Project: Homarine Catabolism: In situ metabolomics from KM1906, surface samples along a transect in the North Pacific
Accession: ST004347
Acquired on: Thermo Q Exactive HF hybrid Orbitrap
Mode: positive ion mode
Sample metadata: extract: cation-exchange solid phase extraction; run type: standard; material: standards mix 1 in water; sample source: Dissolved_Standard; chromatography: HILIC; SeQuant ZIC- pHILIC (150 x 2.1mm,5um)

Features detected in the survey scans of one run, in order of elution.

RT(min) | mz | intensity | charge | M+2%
0.20 | 356.990 | 3.8e4 | - | -
0.20 | 95.019 | 3.4e4 | - | -
0.20 | 536.166 | 3.0e4 | - | -
0.20 | 273.254 | 3.0e4 | - | -
0.20 | 170.154 | 2.5e4 | - | -
0.22 | 88.113 | 9.5e4 | - | -
0.22 | 358.202 | 5.9e4 | - | -
0.22 | 208.935 | 2.2e4 | - | -
0.22 | 145.097 | 1.9e4 | - | -
0.23 | 340.268 | 8.3e4 | - | -
0.23 | 162.985 | 3.3e4 | - | -
0.23 | 191.128 | 2.9e4 | - | -
0.23 | 127.076 | 2.2e4 | - | -
0.23 | 134.097 | 2.0e4 | - | -
0.25 | 139.988 | 5.3e4 | - | -
0.25 | 437.347 | 2.4e4 | - | -
0.26 | 141.114 | 7.3e4 | - | -
0.26 | 227.347 | 2.8e4 | - | -
0.26 | 184.889 | 2.2e4 | - | -
0.26 | 162.907 | 1.7e4 | - | -
0.28 | 84.058 | 3.0e4 | - | -
0.28 | 120.081 | 2.3e4 | - | -
0.28 | 709.516 | 2.3e4 | - | -
0.28 | 166.144 | 1.9e4 | - | -
0.28 | 154.159 | 1.8e4 | - | -
0.30 | 130.065 | 2.5e4 | - | -
0.30 | 213.065 | 2.4e4 | - | -
0.30 | 478.866 | 2.0e4 | - | -
0.30 | 323.270 | 1.8e4 | - | -
0.30 | 154.087 | 1.6e4 | - | -
0.31 | 186.953 | 3.1e4 | - | -
0.31 | 344.076 | 2.0e4 | - | -
0.31 | 159.102 | 1.8e4 | - | -
0.33 | 324.217 | 3.6e4 | - | -
0.33 | 234.134 | 2.4e4 | - | -
0.33 | 169.123 | 1.8e4 | - | -
0.33 | 228.123 | 1.7e4 | - | -
0.34 | 135.102 | 9.4e4 | - | -
0.34 | 184.038 | 3.2e4 | - | -
0.34 | 401.888 | 1.9e4 | - | -
0.34 | 126.066 | 1.6e4 | - | -
0.36 | 288.113 | 6.3e4 | - | -
0.36 | 255.075 | 3.2e4 | - | -
0.38 | 134.064 | 3.6e4 | - | -
0.38 | 158.986 | 2.4e4 | - | -
0.38 | 438.380 | 2.3e4 | - | -
0.38 | 278.212 | 1.9e4 | - | -
0.38 | 181.123 | 1.8e4 | - | -
0.38 | 86.080 | 1.8e4 | - | -
0.38 | 239.129 | 1.6e4 | - | -
0.39 | 287.121 | 2.7e4 | - | -
0.42 | 199.049 | 2.3e4 | - | -
0.44 | 80.949 | 1.7e4 | - | -
0.45 | 149.118 | 5.4e4 | - | -
0.45 | 105.045 | 4.1e4 | - | -
0.45 | 302.306 | 2.3e4 | - | -
0.47 | 322.910 | 1.7e4 | - | -
0.47 | 209.013 | 1.7e4 | - | -
0.55 | 319.055 | 2.5e4 | - | -
0.55 | 113.060 | 1.7e4 | - | -
0.55 | 249.185 | 1.7e4 | - | -
0.55 | 104.108 | 1.7e4 | - | -
0.57 | 141.114 | 9.1e4 | - | -
0.57 | 189.149 | 1.7e4 | - | -
0.61 | 218.212 | 1.9e4 | - | -
0.63 | 338.057 | 2.7e4 | - | -
0.63 | 152.128 | 2.5e4 | - | -
0.63 | 141.984 | 2.1e4 | - | -
0.63 | 416.374 | 1.7e4 | - | -
0.65 | 115.076 | 1.7e4 | - | -
0.68 | 123.117 | 2.1e4 | - | -
0.69 | 394.353 | 1.9e4 | - | -
0.69 | 469.115 | 1.7e4 | - | -
0.71 | 107.071 | 3.6e4 | - | -
0.71 | 243.055 | 3.3e4 | - | -
0.71 | 474.894 | 2.5e4 | - | -
0.71 | 261.144 | 1.7e4 | - | -
0.74 | 475.298 | 2.2e4 | - | -
0.76 | 241.060 | 7.7e4 | - | -
0.76 | 478.866 | 1.9e4 | - | -
0.77 | 141.114 | 7.1e4 | - | -
0.77 | 165.139 | 1.8e4 | - | -
0.79 | 240.171 | 1.7e4 | - | -
0.82 | 316.285 | 1.7e4 | - | -
0.83 | 112.062 | 5.9e4 | - | -
0.83 | 151.097 | 2.0e4 | - | -
0.83 | 278.212 | 1.8e4 | - | -
0.83 | 306.181 | 1.8e4 | - | -
0.90 | 107.086 | 1.8e4 | - | -
0.94 | 256.059 | 3.0e4 | - | -
0.94 | 304.176 | 1.7e4 | - | -
0.96 | 227.331 | 1.7e4 | - | -
0.99 | 383.115 | 1.9e4 | - | -
0.99 | 189.149 | 1.7e4 | - | -
1.01 | 124.040 | 1.8e4 | - | -
1.04 | 422.870 | 1.8e4 | - | -
1.05 | 482.406 | 1.9e4 | - | -
1.07 | 322.911 | 2.2e4 | - | -
1.07 | 262.238 | 1.7e4 | - | -
1.08 | 65.027 | 1.9e4 | - | -
1.10 | 335.979 | 3.5e4 | - | -
1.10 | 155.107 | 1.9e4 | - | -
1.12 | 117.066 | 2.0e4 | - | -
1.13 | 447.348 | 2.1e4 | - | -
1.13 | 382.878 | 1.8e4 | - | -
1.13 | 323.270 | 1.8e4 | - | -
1.13 | 213.114 | 1.7e4 | - | -
1.21 | 400.888 | 5.3e4 | - | -
1.21 | 212.033 | 3.2e4 | - | -
1.21 | 84.058 | 2.7e4 | - | -
1.21 | 95.019 | 1.8e4 | - | -
1.21 | 425.267 | 1.7e4 | - | -
1.24 | 151.112 | 1.7e4 | - | -
1.26 | 478.866 | 1.9e4 | - | -
1.29 | 265.104 | 1.7e4 | - | -
1.29 | 227.324 | 1.7e4 | - | -
1.30 | 134.064 | 3.1e4 | - | -
1.34 | 339.088 | 3.0e4 | - | -
1.35 | 249.185 | 1.7e4 | - | -
1.37 | 355.935 | 2.0e4 | - | -
1.37 | 234.134 | 1.7e4 | - | -
1.38 | 399.892 | 1.8e4 | - | -
1.40 | 83.086 | 1.7e4 | - | -
1.43 | 554.177 | 5.6e4 | 1 | 34
1.43 | 628.196 | 5.1e4 | 1 | 52
1.43 | 480.158 | 4.8e4 | - | -
1.43 | 702.214 | 4.1e4 | 1 | 35
1.43 | 84.058 | 2.8e4 | - | -
1.43 | 481.159 | 2.7e4 | - | -
1.43 | 463.131 | 2.7e4 | - | -
1.43 | 334.311 | 1.8e4 | - | -
1.45 | 335.011 | 7.7e4 | - | -
1.45 | 223.064 | 3.8e4 | - | -
1.45 | 371.102 | 3.3e4 | - | -
1.45 | 391.074 | 3.0e4 | - | -
1.45 | 776.233 | 2.4e4 | 1 | 65
1.46 | 569.099 | 5.5e4 | - | -
1.46 | 502.161 | 2.5e4 | - | -
1.46 | 406.139 | 2.2e4 | - | -
1.46 | 420.333 | 1.7e4 | - | -
1.48 | 389.112 | 3.2e4 | - | -
1.48 | 297.083 | 2.9e4 | - | -
1.48 | 447.348 | 1.7e4 | - | -
1.51 | 466.176 | 3.4e4 | - | -
1.52 | 488.181 | 5.2e4 | - | -
1.52 | 494.207 | 3.7e4 | - | -
1.52 | 393.287 | 3.0e4 | - | -
1.52 | 133.064 | 1.7e4 | - | -
1.54 | 648.162 | 2.5e4 | - | -
1.54 | 141.984 | 1.8e4 | - | -
1.55 | 141.114 | 8.6e4 | - | -
1.55 | 133.032 | 7.4e4 | - | -
1.55 | 328.125 | 5.7e4 | - | -
1.55 | 518.156 | 3.6e4 | - | -
1.55 | 453.048 | 2.9e4 | - | -
1.55 | 399.110 | 2.5e4 | - | -
1.55 | 105.037 | 2.4e4 | - | -
1.55 | 166.050 | 2.0e4 | - | -
1.55 | 416.229 | 2.0e4 | - | -
1.57 | 265.057 | 9.6e4 | - | -
1.57 | 370.136 | 9.1e4 | 1 | -
1.57 | 608.170 | 5.7e4 | - | -
1.57 | 105.070 | 3.8e4 | - | -
1.57 | 481.038 | 2.7e4 | - | -
1.57 | 227.320 | 2.1e4 | - | -
1.57 | 333.080 | 2.0e4 | - | -
1.59 | 342.108 | 6.6e4 | - | -
1.59 | 283.067 | 5.8e4 | - | -
1.59 | 563.112 | 5.5e4 | - | -
1.59 | 311.099 | 2.3e4 | - | -
1.59 | 123.117 | 2.3e4 | - | -
1.59 | 670.144 | 1.9e4 | - | -
1.59 | 267.123 | 1.9e4 | - | -
1.59 | 347.060 | 1.8e4 | - | -
1.60 | 316.212 | 5.1e4 | - | -
1.60 | 358.152 | 2.0e4 | - | -
1.60 | 169.123 | 1.8e4 | - | -
1.60 | 403.176 | 1.8e4 | - | -
1.62 | 420.202 | 1.7e4 | - | -
1.62 | 304.249 | 1.7e4 | - | -
1.62 | 93.070 | 1.6e4 | - | -
1.62 | 318.300 | 1.6e4 | - | -
1.63 | 283.118 | 2.7e4 | - | -
1.65 | 448.234 | 8.8e4 | 1 | -
1.65 | 111.081 | 2.8e4 | - | -
1.65 | 464.229 | 2.2e4 | - | -
1.65 | 216.160 | 1.7e4 | - | -
1.66 | 220.100 | 8.4e4 | 1 | -
1.66 | 218.103 | 2.6e4 | - | -
1.66 | 256.059 | 1.9e4 | - | -
1.66 | 188.128 | 1.7e4 | - | -
1.66 | 166.975 | 1.7e4 | - | -
1.68 | 64.017 | 1.1e5 | - | -
1.68 | 195.088 | 1.0e5 | - | -
1.68 | 107.967 | 9.3e4 | - | -
1.68 | 129.103 | 9.1e4 | - | -
1.68 | 101.072 | 8.8e4 | - | -
1.68 | 445.234 | 8.5e4 | - | -
1.68 | 113.071 | 5.0e4 | - | -
1.68 | 117.066 | 4.8e4 | - | -
